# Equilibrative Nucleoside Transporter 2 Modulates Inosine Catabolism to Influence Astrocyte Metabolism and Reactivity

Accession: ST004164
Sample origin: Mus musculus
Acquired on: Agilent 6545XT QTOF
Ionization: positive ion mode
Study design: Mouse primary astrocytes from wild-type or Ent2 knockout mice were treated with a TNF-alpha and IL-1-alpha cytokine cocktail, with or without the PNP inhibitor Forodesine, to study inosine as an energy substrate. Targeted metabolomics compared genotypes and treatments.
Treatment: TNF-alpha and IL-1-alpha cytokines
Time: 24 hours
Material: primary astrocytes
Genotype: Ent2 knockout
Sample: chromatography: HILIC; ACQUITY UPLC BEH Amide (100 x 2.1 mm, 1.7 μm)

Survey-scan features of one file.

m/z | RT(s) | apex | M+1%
330.072 | 289 | 8.5e2 | -
179.049 | 289 | 7.3e2 | -
108.080 | 289 | 4.3e2 | -
501.913 | 289 | 3.6e2 | -
109.076 | 289 | 2.5e2 | -
447.984 | 289 | 8.7e2 | -
199.199 | 289 | 3.0e2 | -
523.896 | 289 | 2.8e2 | -
130.142 | 290 | 1.4e3 | -
100.112 | 290 | 6.6e2 | -
77.038 | 290 | 4.5e2 | -
225.206 | 290 | 2.9e2 | -
196.856 | 292 | 3.4e2 | -
95.060 | 292 | 3.0e2 | -
420.750 | 293 | 4.5e2 | -
165.054 | 293 | 3.6e2 | -
109.101 | 293 | 3.5e2 | -
152.070 | 293 | 3.0e2 | -
98.975 | 294 | 1.5e3 | -
162.899 | 294 | 5.4e2 | -
338.805 | 294 | 5.4e2 | -
404.776 | 294 | 4.1e2 | -
125.071 | 294 | 3.4e2 | -
322.831 | 294 | 3.6e2 | -
144.927 | 295 | 8.5e2 | -
298.813 | 295 | 8.0e2 | -
375.097 | 295 | 3.5e2 | -
560.077 | 296 | 4.5e2 | -
471.102 | 296 | 4.1e2 | -
204.225 | 296 | 3.7e2 | -
101.060 | 296 | 3.5e2 | -
354.779 | 297 | 4.7e2 | -
75.092 | 299 | 4.1e2 | -
58.065 | 299 | 1.2e3 | -
246.181 | 299 | 6.0e2 | -
79.054 | 299 | 3.7e2 | -
125.107 | 300 | 1.1e3 | -
479.244 | 300 | 3.2e2 | -
386.024 | 300 | 7.9e2 | -
370.052 | 300 | 5.7e2 | -
